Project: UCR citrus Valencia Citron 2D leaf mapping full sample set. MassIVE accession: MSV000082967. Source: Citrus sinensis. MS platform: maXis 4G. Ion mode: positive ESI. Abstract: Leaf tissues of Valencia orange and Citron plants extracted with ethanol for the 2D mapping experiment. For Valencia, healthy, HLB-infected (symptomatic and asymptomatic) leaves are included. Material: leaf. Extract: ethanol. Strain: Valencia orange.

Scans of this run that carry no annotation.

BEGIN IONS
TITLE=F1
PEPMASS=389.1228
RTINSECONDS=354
389.1282 100
331.0822 28
373.0870 21
323.1530 19
316.0558 16
332.0905 15
374.1029 15
273.0462 14
298.0482 11
134.9040 10
145.0247 10
300.0658 9
299.0440 8
206.9493 8
359.0706 8
343.0878 8
259.0531 7
178.0547 7
285.0824 7
372.1568 7
374.1390 7
242.0565 7
END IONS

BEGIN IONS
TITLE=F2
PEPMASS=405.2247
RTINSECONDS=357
405.2239 100
347.0737 27
390.0942 22
347.1003 19
375.0722 16
373.0771 15
105.0724 10
199.0612 9
203.0661 9
131.0074 8
259.0722 8
331.0398 8
322.1921 7
328.0909 7
378.2171 7
191.0683 6
258.1643 6
339.0475 6
270.0478 6
331.1498 6
385.1432 6
309.9868 6
END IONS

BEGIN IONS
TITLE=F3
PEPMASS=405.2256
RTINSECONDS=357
405.2263 100
375.0712 12
390.0919 7
403.1558 4
347.0864 4
357.0576 4
202.1180 4
317.0394 3
332.0536 3
333.0483 3
373.0963 3
191.0743 2
323.1516 2
398.8576 2
347.0291 2
290.0361 2
365.2347 2
333.0928 2
274.1237 2
177.0552 2
273.0672 2
376.0705 2
END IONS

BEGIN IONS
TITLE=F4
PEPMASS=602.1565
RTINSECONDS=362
389.1234 100
390.1238 18
391.1254 16
359.0779 16
273.0712 13
453.1734 13
526.6599 13
341.0705 12
364.9923 10
373.0836 10
481.1765 9
361.0893 9
520.7763 9
391.0667 8
171.1058 8
202.9945 8
265.0770 8
408.1928 8
463.0924 8
212.0309 7
420.0634 7
498.0237 7
END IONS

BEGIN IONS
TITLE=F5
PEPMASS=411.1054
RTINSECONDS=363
411.1110 100
409.0733 15
282.1035 9
332.1642 8
276.0976 7
396.0915 7
368.1317 7
199.0326 6
349.0374 6
398.0906 6
409.1033 5
END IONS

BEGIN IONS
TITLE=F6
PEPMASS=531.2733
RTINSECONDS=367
119.0852 100
133.0636 14
531.2761 12
263.1263 9
120.0898 6
397.2040 5
264.1302 5
83.0468 3
81.0318 2
129.0531 2
135.0785 2
243.1064 2
END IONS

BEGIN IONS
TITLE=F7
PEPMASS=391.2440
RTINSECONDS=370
391.2441 100
389.1299 70
359.0727 46
328.0933 22
342.0822 13
374.0966 12
378.9215 11
135.0463 10
169.0121 10
123.0421 10
266.0537 10
283.0621 10
339.0884 10
348.0883 9
354.9210 8
358.0967 8
373.0983 8
326.0757 7
360.0309 7
81.0681 6
360.0720 6
266.2641 5
END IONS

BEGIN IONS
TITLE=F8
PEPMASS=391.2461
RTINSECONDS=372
391.2464 100
389.1314 28
313.0713 25
359.0728 19
356.0931 14
341.0906 11
360.0658 8
343.0428 8
134.1039 7
349.1356 7
263.1624 7
229.0766 6
331.2052 6
357.0872 6
282.0479 6
327.1225 6
365.1678 6
163.0602 5
331.0792 5
342.0668 5
271.0390 4
END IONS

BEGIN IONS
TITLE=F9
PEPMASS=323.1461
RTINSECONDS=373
323.1477 100
120.9971 9
202.1055 7
102.0888 6
177.0589 6
281.8617 5
321.1583 5
284.1026 4
END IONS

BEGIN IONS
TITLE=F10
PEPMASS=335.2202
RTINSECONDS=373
335.2189 100
145.0977 8
183.0508 8
163.1076 8
333.2413 6
230.0653 5
302.0304 4
END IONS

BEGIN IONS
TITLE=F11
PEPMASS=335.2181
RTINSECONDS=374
335.2183 100
173.1147 7
132.9967 6
163.1295 6
97.1001 5
218.9878 5
131.9893 5
237.0588 5
214.0790 5
183.0388 4
END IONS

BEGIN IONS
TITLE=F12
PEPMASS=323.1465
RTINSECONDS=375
323.1461 100
258.0303 16
110.0320 13
321.0631 9
175.0100 9
233.1504 8
229.0817 7
123.1150 6
261.1137 5
END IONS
